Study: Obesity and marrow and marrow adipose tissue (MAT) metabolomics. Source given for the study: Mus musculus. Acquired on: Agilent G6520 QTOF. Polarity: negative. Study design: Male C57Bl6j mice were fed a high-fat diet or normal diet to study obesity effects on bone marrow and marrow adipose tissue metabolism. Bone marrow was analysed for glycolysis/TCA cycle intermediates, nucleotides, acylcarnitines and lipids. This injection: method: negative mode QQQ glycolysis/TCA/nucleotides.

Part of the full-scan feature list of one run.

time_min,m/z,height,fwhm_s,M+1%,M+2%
21.27,345.091,6.2e2,17,-,-
21.27,474.260,6.0e2,4,-,-
21.27,532.320,5.8e2,39,-,-
21.27,531.307,5.6e2,7,-,-
21.27,130.088,4.3e2,10,-,-
21.29,327.021,7.4e2,9,-,-
21.29,513.293,7.2e2,12,-,-
21.29,681.347,4.4e2,14,-,-
21.29,329.091,4.4e2,9,-,-
21.29,475.841,3.8e2,22,-,-
21.30,256.237,6.7e2,22,-,-
21.30,249.114,5.5e2,14,-,-
21.32,116.071,5.6e2,38,-,-
21.32,372.969,4.6e2,16,-,-
21.32,527.278,4.0e2,11,-,-
21.34,343.999,6.4e2,7,-,-
21.34,637.338,5.7e2,24,-,-
21.34,419.217,4.9e2,22,-,-
21.34,119.035,4.7e2,8,-,-
21.35,339.034,6.2e2,31,-,-
21.37,398.868,4.0e2,13,-,-
21.38,249.974,9.0e2,32,-,-
21.38,274.052,4.0e2,11,-,-
21.40,290.905,8.3e2,31,-,-
21.42,156.945,4.4e2,8,-,-
21.43,515.284,8.0e2,14,-,-
21.43,309.103,6.2e2,22,-,-
21.45,446.237,8.4e2,13,-,-
21.45,470.261,7.9e2,6,45,-
21.45,155.946,6.2e2,79,-,-
21.45,260.917,6.0e2,7,-,-
21.45,444.863,5.8e2,16,-,-
21.45,485.266,5.6e2,29,-,-
21.45,449.297,5.0e2,19,-,-
21.45,332.918,4.6e2,17,-,-
21.45,579.331,4.3e2,15,-,-
21.47,546.316,4.5e2,10,-,-
21.48,279.234,6.8e2,44,-,-
21.50,313.907,7.1e2,31,-,-
21.50,418.232,5.0e2,11,-,-
21.52,530.320,9.0e2,35,-,-
21.53,284.267,7.8e2,18,-,-
21.53,635.352,3.9e2,7,-,-
21.55,513.297,8.7e2,15,-,-
21.55,339.037,7.7e2,22,-,-
21.55,517.282,5.6e2,18,-,-
21.57,505.284,6.7e2,9,-,-
21.57,464.270,5.6e2,49,-,-
21.58,261.058,4.5e2,11,-,-
21.58,326.020,3.8e2,12,-,-
21.60,532.315,6.4e2,40,-,-
21.60,440.873,5.9e2,46,-,-
21.60,447.270,5.3e2,13,-,-
21.60,276.933,5.0e2,33,-,-
21.62,345.091,7.3e2,26,-,-
21.62,270.906,5.4e2,6,-,-
21.62,490.804,5.1e2,18,-,-
21.62,499.286,4.8e2,14,-,-
21.62,456.828,4.7e2,13,-,-
21.63,268.904,8.2e2,23,-,-
21.65,446.241,5.4e2,15,-,-
21.65,637.342,5.0e2,17,-,-
21.65,491.276,4.6e2,12,-,-
21.65,663.350,3.9e2,13,-,-
21.67,474.257,4.7e2,10,-,-
21.67,194.906,4.2e2,7,-,-
21.68,513.294,6.4e2,10,-,-
21.70,198.955,8.8e2,34,-,-
21.70,473.264,7.1e2,28,-,-
21.70,348.876,6.3e2,37,-,-
21.70,472.252,5.3e2,13,-,-
21.70,579.333,4.7e2,13,-,-
21.70,156.947,4.6e2,21,-,-
21.70,253.020,4.4e2,12,-,-
21.72,456.833,6.6e2,26,-,-
21.72,444.246,6.5e2,10,-,-
21.72,434.300,4.2e2,13,-,-
21.75,516.293,4.7e2,7,-,-
21.75,502.270,4.2e2,28,-,-
21.75,173.078,3.8e2,12,-,-
21.77,529.291,6.3e2,11,-,-
21.77,353.860,6.0e2,13,-,-
21.77,444.867,5.9e2,16,-,-
21.77,419.216,4.8e2,32,-,-
21.78,513.299,6.5e2,40,-,-
21.80,671.335,4.4e2,31,-,-
21.82,198.957,7.3e2,6,-,-
21.82,398.860,4.6e2,4,-,-
21.82,274.050,4.6e2,13,-,-
21.83,309.101,5.1e2,11,-,-
21.83,390.251,3.7e2,9,-,-
21.87,327.014,7.5e2,17,-,-
21.87,505.283,6.5e2,27,-,-
21.87,274.054,5.2e2,8,-,-
21.87,329.093,3.8e2,15,-,-
21.87,449.294,3.8e2,13,-,-
21.88,257.928,7.9e2,46,-,-
21.88,499.286,4.3e2,15,-,-
21.90,504.301,8.3e2,34,-,-
21.90,290.910,7.6e2,8,-,-
21.90,259.922,5.6e2,10,-,-
21.92,367.889,5.2e2,15,-,-
21.93,368.883,5.7e2,35,-,-
21.93,477.270,4.6e2,6,-,-
21.93,404.981,4.1e2,5,-,-
21.95,256.236,6.9e2,16,-,-
21.97,407.279,9.0e2,12,-,-
21.97,332.917,5.1e2,21,-,-
21.97,235.921,4.5e2,8,-,-
21.98,345.092,6.8e2,12,-,-
22.00,505.276,7.7e2,12,-,-
22.00,474.840,6.8e2,7,-,-
22.00,473.272,5.7e2,4,-,-
22.00,440.875,5.3e2,50,-,-
22.00,477.261,4.4e2,7,-,-
22.01,490.286,6.6e2,7,-,-
22.01,291.089,5.6e2,32,-,-
22.01,517.286,5.1e2,25,-,-
22.03,270.900,4.7e2,27,-,-
22.06,372.867,7.8e2,23,-,-
22.06,249.977,7.2e2,19,-,-
22.06,253.021,4.2e2,4,-,-
22.06,155.945,3.8e2,13,-,-
22.13,290.908,7.4e2,82,-,-
22.15,475.847,4.8e2,7,-,-
22.16,314.907,7.3e2,40,-,-
22.16,502.268,4.5e2,17,-,-
22.18,348.875,8.2e2,32,-,-
22.18,470.258,7.4e2,53,-,-
22.18,515.286,6.9e2,36,-,-
22.18,259.921,6.0e2,12,-,-
22.18,485.268,3.9e2,42,-,-
22.20,367.887,6.2e2,59,-,-
22.20,259.924,5.9e2,9,-,-
22.20,635.359,5.9e2,34,-,-
22.20,156.946,5.0e2,11,-,-
22.20,490.802,5.0e2,55,-,-
22.20,491.274,4.9e2,13,-,-
22.20,464.267,4.8e2,52,-,-
22.20,499.277,4.6e2,11,-,-
22.20,401.199,3.9e2,12,-,-
22.21,530.322,7.3e2,14,-,-
22.21,473.266,7.1e2,15,-,-
22.21,477.263,6.1e2,37,-,-
22.21,486.250,5.7e2,13,-,-
22.21,327.018,5.7e2,35,-,-
22.21,164.835,5.6e2,34,-,-
22.21,136.936,5.2e2,49,-,-
22.21,274.052,5.2e2,14,-,-
22.21,434.297,4.5e2,21,-,-
22.23,529.289,6.5e2,34,-,-
22.23,270.901,5.8e2,25,-,-
22.23,530.316,5.8e2,11,-,-
22.23,309.103,5.7e2,25,-,-
22.23,339.034,5.6e2,18,-,-
22.23,663.338,4.3e2,10,-,-
22.25,155.947,5.9e2,22,-,-
22.25,536.808,3.7e2,6,-,-
22.26,257.930,7.9e2,14,-,-
22.26,306.075,5.0e2,34,-,-
22.26,449.291,4.7e2,6,-,-
22.28,330.921,8.2e2,44,-,-
22.30,532.325,4.0e2,7,-,-
22.31,398.861,4.6e2,15,-,-
22.31,276.934,4.4e2,23,-,-
22.33,279.236,5.1e2,8,-,-
22.35,313.910,4.9e2,29,-,-
22.40,446.240,5.4e2,17,-,-
22.40,116.070,4.7e2,11,-,-
22.40,444.866,4.3e2,16,-,-
22.43,501.263,8.8e2,16,-,-
22.43,513.292,7.2e2,8,-,-
22.43,430.835,6.4e2,156,-,-
22.43,249.974,6.3e2,22,-,-
22.43,517.288,4.8e2,15,-,-
22.43,499.279,4.7e2,8,-,-
22.45,330.920,8.7e2,42,-,-
22.45,534.810,8.3e2,23,-,-
22.45,372.869,7.0e2,19,-,-
22.46,195.810,6.5e2,9,-,-
22.50,291.085,4.8e2,19,-,-
22.50,486.257,4.1e2,20,-,-
22.51,398.867,5.9e2,13,-,-
22.53,214.914,3.7e2,15,-,-
22.55,257.927,7.9e2,31,-,-
22.60,284.267,7.3e2,16,-,-
22.60,256.237,6.4e2,31,-,-
22.60,491.268,4.2e2,15,-,-
22.61,235.922,3.9e2,7,-,-
22.63,313.910,5.5e2,9,-,-
22.63,637.338,5.3e2,6,-,-
22.65,249.977,5.5e2,19,-,-
22.65,486.248,4.3e2,18,-,-
22.66,440.871,4.6e2,16,-,-
22.66,635.350,4.0e2,5,-,-
22.69,164.838,4.5e2,5,-,-
22.69,578.815,4.0e2,7,-,-
22.71,332.914,5.4e2,19,-,-
22.73,635.358,4.4e2,17,-,-
22.74,473.270,6.7e2,19,-,-
22.74,291.088,5.5e2,7,-,-
22.74,233.062,4.4e2,13,-,-
22.76,294.893,8.1e2,13,-,-
22.78,314.906,8.2e2,16,-,-
22.78,313.905,4.4e2,9,-,-
22.79,477.273,5.8e2,11,-,-
22.81,491.269,4.8e2,4,-,-
22.81,235.923,4.6e2,9,-,-
22.83,530.322,7.9e2,26,-,-
22.83,284.270,6.4e2,27,-,-
22.83,156.945,5.8e2,27,-,-
22.83,136.936,4.3e2,21,-,-
22.84,499.280,3.8e2,6,-,-
22.86,470.254,6.2e2,18,-,-
22.86,477.264,5.0e2,7,-,-
22.86,532.317,4.6e2,11,-,-
22.86,253.021,3.8e2,9,-,-
22.88,372.866,6.3e2,30,-,-
22.88,249.973,4.2e2,17,-,-
22.88,502.264,4.0e2,12,-,-
22.89,164.836,6.5e2,23,-,-
22.89,504.288,4.8e2,12,-,-
22.91,486.259,3.8e2,10,-,-
22.93,337.902,8.6e2,9,-,-
22.93,513.294,5.7e2,30,-,-
22.93,470.263,4.4e2,10,-,-
22.93,348.880,4.0e2,10,-,-
22.93,475.845,3.7e2,13,-,-
22.94,195.812,6.8e2,28,-,-
22.94,446.244,4.5e2,7,-,-
22.96,249.977,4.3e2,4,-,-
22.98,440.874,4.4e2,43,-,-
22.99,504.299,5.9e2,16,-,-
23.01,314.910,6.5e2,14,-,-
23.01,338.895,6.1e2,10,-,-
23.01,256.234,5.5e2,7,-,-
23.03,578.819,4.0e2,16,-,-
23.04,294.890,8.2e2,33,-,-
23.04,279.235,7.1e2,28,-,-
23.04,398.866,5.7e2,26,-,-
23.04,517.285,5.3e2,22,-,-
23.06,197.810,6.0e2,7,-,-
23.06,515.285,5.7e2,40,-,-
23.08,311.908,8.1e2,17,-,-
23.08,313.909,4.3e2,26,-,-
23.13,330.926,6.9e2,4,-,-
23.13,372.870,6.3e2,20,-,-
23.13,155.948,6.1e2,27,-,-
23.13,339.032,5.9e2,12,-,-
23.13,517.273,5.0e2,9,-,-
23.13,418.227,5.0e2,27,-,-
23.13,367.886,4.5e2,13,-,-
23.13,635.359,3.8e2,17,-,-
23.14,209.936,8.1e2,41,-,-
23.14,475.839,4.5e2,14,-,-
23.16,209.933,7.8e2,27,-,-
23.16,197.808,6.2e2,6,-,-
23.16,491.274,4.8e2,9,-,-
23.18,260.922,4.6e2,9,-,-
23.19,256.238,5.0e2,14,-,-
23.19,456.839,4.0e2,8,-,-
23.19,473.280,3.7e2,10,-,-
23.21,284.270,4.7e2,9,-,-
23.26,529.287,4.2e2,26,-,-
23.29,444.239,4.7e2,6,-,-
23.31,513.297,5.3e2,12,-,-
23.31,339.039,3.9e2,15,-,-
23.32,365.892,7.3e2,6,-,-
23.32,395.869,6.9e2,172,-,-
23.32,398.867,4.8e2,18,-,-
23.32,309.102,4.6e2,29,-,-
23.32,270.900,4.3e2,6,-,-
23.32,276.931,4.0e2,6,-,-
23.36,197.810,6.4e2,15,-,-
23.37,290.906,7.8e2,11,-,-
23.39,444.245,8.1e2,25,-,-
23.39,407.283,7.4e2,48,-,-
23.39,291.087,6.6e2,39,-,-
23.39,195.813,5.2e2,23,-,-
23.41,501.269,7.0e2,48,-,-
23.41,279.232,4.2e2,9,-,-
23.42,464.268,3.8e2,13,-,-
23.44,314.906,7.2e2,17,-,-
23.44,327.018,4.5e2,15,-,-
23.47,136.937,4.9e2,10,-,-
23.47,490.809,3.8e2,15,-,-
23.49,348.872,5.9e2,11,-,-
23.51,505.283,5.9e2,35,-,-
23.51,513.294,5.2e2,16,-,-
23.51,233.062,4.0e2,6,-,-
23.51,339.032,3.9e2,13,-,-
23.56,535.811,3.9e2,23,-,-
23.61,430.835,6.8e2,43,-,-
23.62,260.919,4.0e2,13,-,-
23.64,259.922,5.9e2,32,-,-
23.66,198.954,7.7e2,21,-,-
23.66,504.299,6.3e2,33,-,-
23.66,398.864,5.9e2,41,-,-
23.66,473.266,5.4e2,17,-,-
23.66,475.842,5.2e2,27,-,-
23.66,530.325,4.7e2,13,-,-
23.66,470.257,4.6e2,18,-,-
23.66,477.266,3.8e2,16,-,-
23.67,513.303,6.4e2,12,-,-
23.67,529.288,4.5e2,14,-,-
23.67,332.915,4.2e2,20,-,-
23.67,491.266,4.1e2,6,-,-
23.67,195.810,4.0e2,14,-,-
23.69,338.899,6.8e2,38,-,-
23.69,314.904,5.2e2,10,-,-
23.71,346.876,6.8e2,39,-,-
23.72,313.911,4.1e2,10,-,-
23.74,372.866,8.4e2,26,-,-
23.74,284.268,7.0e2,65,-,-
23.76,444.242,6.5e2,20,-,-
23.76,259.924,6.0e2,8,-,-
23.76,276.932,5.9e2,27,-,-
23.76,279.232,5.2e2,14,-,-
23.77,233.061,3.9e2,7,-,-
23.84,313.908,6.5e2,11,-,-
23.89,335.901,6.1e2,12,-,-
23.94,515.282,3.9e2,12,-,-
23.95,332.917,4.5e2,19,-,-
23.95,504.302,4.3e2,7,-,-
23.97,209.934,7.5e2,60,-,-
23.97,518.852,3.8e2,20,-,-
23.97,490.278,3.8e2,14,-,-
23.99,314.908,8.5e2,75,-,-
24.00,488.287,9.0e2,24,-,-
24.00,136.936,5.9e2,31,-,-
24.00,444.868,4.5e2,17,-,-
24.00,367.890,4.2e2,13,-,-
24.00,473.260,3.9e2,13,-,-
24.00,197.808,3.8e2,8,-,-
24.02,268.902,6.9e2,55,-,-
24.02,470.261,5.7e2,11,-,-
24.02,530.316,4.6e2,16,-,-
24.02,529.295,4.5e2,9,-,-
24.04,291.086,6.4e2,18,-,-
24.05,259.921,7.6e2,22,-,-
24.05,395.870,7.4e2,38,-,-
24.05,521.009,5.0e2,7,-,-
24.05,504.295,4.0e2,10,-,-
24.07,290.909,4.5e2,5,-,-
24.07,513.298,4.2e2,9,-,-
24.09,433.301,5.1e2,11,-,-
24.10,94.981,4.3e2,15,-,-
24.14,191.023,7.0e2,7,-,-
24.14,256.238,6.2e2,11,-,-
24.14,346.877,5.0e2,15,-,-
24.20,313.910,4.5e2,16,-,-
24.30,197.806,3.9e2,17,-,-
24.34,442.866,7.2e2,20,-,-
24.35,365.890,8.8e2,23,-,-
24.35,430.839,6.3e2,20,-,-
24.35,407.281,6.0e2,39,-,-
24.35,191.019,5.7e2,19,-,-
24.37,325.018,8.6e2,29,-,-
24.37,338.900,8.1e2,11,-,-
24.37,535.808,5.1e2,13,-,-
24.39,475.843,4.1e2,22,-,-
24.42,276.936,4.5e2,11,-,-
24.45,490.804,8.0e2,6,-,-
24.45,398.868,5.8e2,13,-,-
24.45,290.908,5.4e2,11,-,-
24.47,291.086,7.8e2,22,-,-
24.47,444.866,5.8e2,18,-,-
24.47,456.837,5.7e2,13,-,-
24.47,440.873,5.4e2,48,-,-
24.47,136.937,5.2e2,17,-,-
24.47,536.811,3.9e2,7,-,-
24.50,313.908,5.4e2,21,-,-
24.54,260.917,3.9e2,8,-,-
24.55,578.816,5.0e2,16,-,-
24.57,207.072,5.1e2,7,-,-
24.57,346.880,4.8e2,24,-,-
24.68,395.869,9.1e2,40,-,-
24.68,257.927,8.2e2,61,-,-
24.68,412.822,7.9e2,10,-,-
24.68,276.931,5.7e2,5,-,-
24.68,430.833,5.0e2,10,-,-
24.68,270.901,4.5e2,5,-,-
24.70,433.299,8.1e2,3,-,-
24.70,442.868,7.1e2,18,-,-
24.70,367.886,5.9e2,13,-,-
24.70,290.905,5.2e2,13,-,-
24.70,444.243,4.4e2,4,-,-
24.72,440.872,4.9e2,7,-,-
24.72,535.808,4.4e2,14,-,-
24.72,136.936,3.8e2,17,-,-
24.73,476.847,3.9e2,13,-,-
24.77,191.019,7.6e2,52,-,-
24.80,259.923,8.4e2,12,-,-
24.80,475.843,6.8e2,18,-,-
24.80,313.912,6.6e2,9,-,-
24.88,371.872,6.6e2,12,-,-
24.88,456.834,6.6e2,19,-,-
24.88,372.869,6.5e2,43,-,-
24.88,488.287,6.1e2,11,-,-
24.88,398.862,5.6e2,33,-,-
